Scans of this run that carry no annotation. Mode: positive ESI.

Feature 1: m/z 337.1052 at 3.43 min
MZ	Height
82.0295	42
137.1637	4
184.0304	50
186.1131	40
194.8882	45
212.1028	29
257.0862	34
265.1337	25
265.9339	29
267.8828	53
276.7507	4
278.0024	41
284.9470	27
296.1058	43
296.1503	29
314.9672	24
324.2330	35
328.8929	31
337.1017	100

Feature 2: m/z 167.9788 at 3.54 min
MZ	Height
84.9572	52
88.9496	36
101.9588	36
115.9668	45
125.0847	41
125.9841	69
126.9487	45
126.9932	40
128.0184	64
129.0922	4
137.9824	36
139.0494	4
139.1127	26
139.9814	32
141.9978	32
143.9959	82
144.9640	37
144.9987	53
145.9916	48
146.0108	25
148.0527	81
149.9409	33
149.9699	33
150.0577	36
151.0970	41
155.9971	50
162.0087	45
164.9962	52
167.9789	100

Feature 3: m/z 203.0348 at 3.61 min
MZ	Height
97.9886	41
116.9920	55
130.0827	38
139.1097	39
143.9988	42
160.9695	42
162.0085	100
162.0940	17
163.0040	50
165.1023	18
179.0260	30
180.0140	51
186.1179	54
203.0311	52

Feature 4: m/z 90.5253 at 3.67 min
MZ	Height
79.0172	100
85.9115	2
88.0227	78
88.0570	11

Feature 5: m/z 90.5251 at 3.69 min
MZ	Height
79.0145	100
79.0389	10
79.0760	8
87.0041	29
88.0248	66

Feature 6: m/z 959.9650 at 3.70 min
MZ	Height
154.0555	16
203.1102	18
486.1000	18
511.6854	13
528.7030	22
528.7350	8
561.9226	29
580.8318	7
587.7280	22
604.9046	11
626.8402	15
698.8224	14
713.9561	9
725.7446	10
732.7296	24
739.2289	20
744.9211	15
749.9435	15
752.2429	14
776.0948	24
788.7297	14
799.3181	24
800.8477	18
808.7214	16
823.1975	13
824.7270	9
828.4195	19
848.0015	17
848.4647	17
851.5194	19
860.6757	16
866.1320	18
870.7665	12
947.5116	13
957.9932	10
959.9682	100

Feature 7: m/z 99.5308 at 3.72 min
MZ	Height
79.0125	63
83.9947	63
87.0013	66
87.8686	11
88.0197	100
88.0663	9
96.0080	76
97.0262	65

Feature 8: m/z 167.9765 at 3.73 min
MZ	Height
84.9596	100
88.9623	8
99.1137	4
102.9667	31
107.9441	26
108.9648	11
123.0821	29
124.0855	8
139.9835	45
140.1223	10
143.9938	58
144.9620	40
146.9799	57
157.9918	39
161.8891	23
162.0105	14
162.0358	13
162.0535	25
167.9772	92

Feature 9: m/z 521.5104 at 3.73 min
MZ	Height
89.0580	53
149.0626	45
159.0131	28
166.1617	53
191.8850	58
201.9645	7
238.8793	40
247.9301	46
283.1567	44
294.9291	49
295.1545	5
320.9183	27
338.8711	53
338.9150	36
340.3366	54
342.8095	13
347.0670	47
392.8816	56
396.0010	55
412.2914	35
419.8588	19
432.4049	39
434.9429	34
440.2957	35
440.8256	36
455.7987	5
458.9281	38
464.7731	7
471.9630	57
472.8575	20
481.0071	64
498.4904	58
506.2452	42
507.4940	100
510.0098	31

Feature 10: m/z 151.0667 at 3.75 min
MZ	Height
110.0196	73
110.0384	68
117.9682	66
119.0634	18
128.0217	78
128.0523	100
132.0038	76
135.0686	74
135.1079	66
137.0515	74
139.0863	27
139.1027	34
140.0611	53
148.0012	81

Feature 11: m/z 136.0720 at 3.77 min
MZ	Height
118.0544	12
121.1003	52
124.0188	49
136.0720	100

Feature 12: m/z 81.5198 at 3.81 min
MZ	Height
79.0179	100

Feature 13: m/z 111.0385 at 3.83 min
MZ	Height
87.0098	2
88.0247	77
96.0111	23
97.0284	100
97.9573	32
99.0148	25
99.0346	13
101.9184	9
109.0273	25
111.0419	24

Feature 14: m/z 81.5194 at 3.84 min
MZ	Height
79.0163	100

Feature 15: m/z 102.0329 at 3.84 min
MZ	Height
75.9829	7
79.0175	56
79.0426	5
80.9525	8
84.9615	9
88.0222	100
91.0259	13
97.0284	41
100.0296	10
102.0328	8

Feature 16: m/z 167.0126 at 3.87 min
MZ	Height
84.9604	52
87.0488	39
108.9235	9
124.0865	69
124.1632	11
125.9664	42
125.9857	100
126.9860	39
131.0509	38
139.9837	48
143.9955	91
145.0414	58
146.9946	29
162.0057	79
162.9561	46
164.0772	52

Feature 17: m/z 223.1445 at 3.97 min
MZ	Height
100.9331	38
107.0864	24
111.1151	29
133.0635	27
141.9545	20
158.0492	9
158.0742	43
159.9726	41
163.1115	100
164.1152	21
167.0856	34
170.2227	3
172.9886	7
180.9572	27
182.9875	36
187.0684	28
200.0927	26
201.1290	21
201.9418	7
223.1446	51

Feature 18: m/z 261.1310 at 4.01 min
MZ	Height
143.9969	100
145.1105	57
158.9878	55
162.0080	78
165.0230	91
165.0716	45
172.9728	39
179.9955	60
186.9541	61
188.0894	60
200.1235	61
203.0375	72
204.0350	91
213.9707	58
220.0479	63
220.9011	7
221.0252	57
222.0076	76
222.0313	22
222.8052	27
238.0563	55
245.1297	46

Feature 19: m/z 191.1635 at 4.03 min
MZ	Height
98.9553	13
105.9598	17
112.9839	14
116.9618	19
121.9743	15
125.9818	12
126.9678	20
128.0859	24
130.0872	18
131.0802	23
136.9443	9
139.0487	20
139.8658	17
139.9786	16
143.9984	18
145.9619	18
149.9659	48
150.1081	18
151.9381	18
151.9651	25
165.9745	15
166.0795	23
166.9769	16
167.0495	8
167.9768	100
168.0300	15
168.9804	44
169.0340	8
169.9581	16
169.9840	14
172.9566	22
172.9833	21
173.0800	14
174.9500	14
177.2057	9

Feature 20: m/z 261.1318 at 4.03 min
MZ	Height
90.9782	59
125.0574	35
143.9894	28
159.9344	35
160.0199	12
160.9921	20
176.8988	35
186.1042	36
190.1098	31
196.9467	32
199.0617	22
203.0309	45
213.9998	21
225.9471	48
231.0713	10
236.9196	24
236.9594	34
239.2357	4
240.1191	27
247.1666	38
261.1336	100

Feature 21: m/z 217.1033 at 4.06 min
MZ	Height
117.0693	27
125.9885	31
128.9831	10
146.9701	24
151.9781	26
158.0809	23
172.9545	18
179.0632	17
185.8466	18
191.0100	14
193.0129	29
194.9485	11
198.0476	16
200.0785	20
213.9591	12
217.1045	100

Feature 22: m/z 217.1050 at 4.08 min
MZ	Height
98.9909	21
108.9813	24
118.0501	16
151.0058	19
151.0229	13
157.0484	21
158.0841	18
161.0652	25
167.9887	24
170.1239	10
171.9884	24
174.0229	14
177.0918	18
184.0323	14
197.0834	5
198.0811	23
200.9653	19
201.1090	28
212.9714	13
217.1035	100

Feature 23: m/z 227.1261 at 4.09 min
MZ	Height
105.0694	11
114.0898	14
116.9920	9
127.0755	12
133.9250	9
143.9991	16
151.0475	7
157.9543	18
162.0098	12
165.0104	6
167.9708	16
168.0765	9
185.0291	11
186.0094	9
191.1669	1
193.1208	9
199.0226	14
202.9461	11
204.9678	10
208.9319	5
209.1546	23
227.1261	100

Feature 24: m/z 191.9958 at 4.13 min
MZ	Height
87.0469	27
87.0821	49
98.9515	17
104.0064	33
107.9070	5
114.0857	48
115.8594	5
121.9708	42
131.0918	33
132.0656	20
136.9842	39
139.9789	26
149.9598	44
149.9793	41
159.9900	34
164.9672	8
167.9792	100
168.8328	5
168.9852	48
169.9662	44
172.9522	43
172.9731	49
172.9941	51
174.9425	6
185.9798	45

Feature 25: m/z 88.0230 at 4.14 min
MZ	Height
74.9345	55
86.0019	36
88.0253	100

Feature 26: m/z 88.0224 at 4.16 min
MZ	Height
86.0043	100
86.5041	98

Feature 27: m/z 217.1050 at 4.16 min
MZ	Height
112.1002	19
117.9315	21
133.9695	48
134.9416	17
145.0435	34
151.9407	10
151.9995	13
154.9898	12
157.0792	36
158.8176	46
159.9194	31
162.0051	24
167.9811	42
169.9911	34
172.0929	25
173.0410	32
174.9975	37
176.1092	26
178.0936	22
179.0075	43
189.1244	35
199.1601	23
203.1359	7
217.1061	100

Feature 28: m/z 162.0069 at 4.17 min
MZ	Height
80.9470	36
84.9614	49
86.0000	38
119.0417	11
121.9727	45
127.0912	28
138.9832	52
139.9824	100
142.0422	11
143.9585	24
143.9943	75
146.0990	16
149.9767	23
162.0080	32

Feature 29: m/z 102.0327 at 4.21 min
MZ	Height
79.0167	100
80.0212	16
82.0004	12
84.9577	16
88.0221	52
88.0532	11
88.0681	3
89.0185	3
91.0257	28
97.0281	40
97.0873	2
99.9189	4

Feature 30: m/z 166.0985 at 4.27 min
MZ	Height
84.9582	100
94.0610	20
124.0390	45
124.0892	89
125.0730	30
125.0952	62
125.9864	100
126.9455	40
131.0689	56
132.9008	4
134.1183	4
139.9811	34
141.9775	42
142.8609	10
142.9821	61
143.9947	46
154.9923	10
162.0029	37
163.0878	48

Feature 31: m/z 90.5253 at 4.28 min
MZ	Height
79.0175	58
81.9951	29
86.0185	31
88.0238	100
89.0111	23

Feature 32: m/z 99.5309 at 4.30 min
MZ	Height
79.0196	54
88.0048	67
88.0214	65
97.0285	100

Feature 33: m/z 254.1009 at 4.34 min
MZ	Height
107.0844	5
119.0027	6
121.1027	4
135.0826	7
137.0050	6
152.9865	5
158.0268	4
171.9860	3
172.0952	29
172.9626	6
173.1038	6
175.0344	6
177.0339	7
188.9769	5
193.9977	4
195.0792	4
195.9995	5
200.9769	6
211.1073	5
212.0154	5
212.9805	4
213.0878	7
213.9187	4
214.0160	6
214.1204	100
214.9464	2
215.1232	10
223.9971	3
228.0622	6
228.1493	4
232.1336	5
239.1534	7
254.1022	13

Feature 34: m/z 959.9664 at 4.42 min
MZ	Height
108.9006	2
123.9550	21
214.1166	25
253.1037	15
410.8278	7
428.1411	17
440.0084	13
523.1735	14
542.8828	14
545.7540	16
565.9606	14
570.8666	8
589.9099	2
614.9075	2
627.7130	10
661.9192	12
690.8215	13
698.9291	9
734.8908	18
748.8565	12
749.8580	15
768.7805	21
791.4977	18
799.7471	7
808.4404	5
819.1769	22
830.1790	21
833.6885	12
845.2150	9
864.7535	16
873.0403	2
880.9712	14
900.0633	15
905.3558	14
941.0132	8
959.9648	100

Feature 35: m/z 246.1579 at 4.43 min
MZ	Height
82.0240	35
87.0469	30
101.0571	30
144.9934	26
160.0982	12
172.1035	34
173.0150	29
186.1073	24
186.8974	31
187.0469	36
187.1208	100
188.1280	56
189.0399	24
189.1137	22
191.9238	15
192.8531	3
201.0531	39
201.0926	37
201.1969	30
201.9223	8
205.1331	26
205.9312	34
219.0321	17
222.0188	31
222.8087	3
223.1501	46
230.0001	23

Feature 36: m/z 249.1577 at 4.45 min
MZ	Height
83.0191	35
102.0266	3
136.0742	100
143.8512	10
144.9909	28
149.0602	19
167.0779	35
172.0955	13
185.9444	40
187.1147	29
188.1196	3
207.0509	21
207.9903	22
212.9427	46
221.0757	25
225.9324	28
237.1218	31
237.9921	47
249.1588	25

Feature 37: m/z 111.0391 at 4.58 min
MZ	Height
77.9994	51
87.0040	85
88.0235	90
90.8967	21
94.8764	4
96.0069	55
97.0284	31
97.9885	44
98.0183	57
99.0126	100
102.0346	38

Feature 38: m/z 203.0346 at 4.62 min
MZ	Height
97.1029	61
105.0408	58
111.1212	95
116.9703	78
130.0601	60
133.9686	28
142.9748	48
143.9981	62
144.1158	53
161.9749	51
162.0058	100
163.0038	62
166.9955	12
178.9913	49
180.0215	73
182.0177	61
186.0065	58
186.9540	29
187.1335	79
188.0593	49
197.0147	72
198.0055	45
199.0392	93

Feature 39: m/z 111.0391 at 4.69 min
MZ	Height
78.9629	56
79.0248	86
85.9207	8
86.9244	69
86.9911	62
88.0047	73
88.0208	62
96.0810	69
97.0246	100
98.9256	97
100.0083	88
106.0355	88

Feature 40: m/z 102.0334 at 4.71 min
MZ	Height
77.9187	13
79.0172	55
83.9782	22
84.9577	17
88.0220	100
89.0279	21
89.0673	3
97.0286	20
99.0245	16
100.0341	14
102.0326	22

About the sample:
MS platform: maXis
Method: C18 reversed-phase, positive mode, maXis
Run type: blank
Project: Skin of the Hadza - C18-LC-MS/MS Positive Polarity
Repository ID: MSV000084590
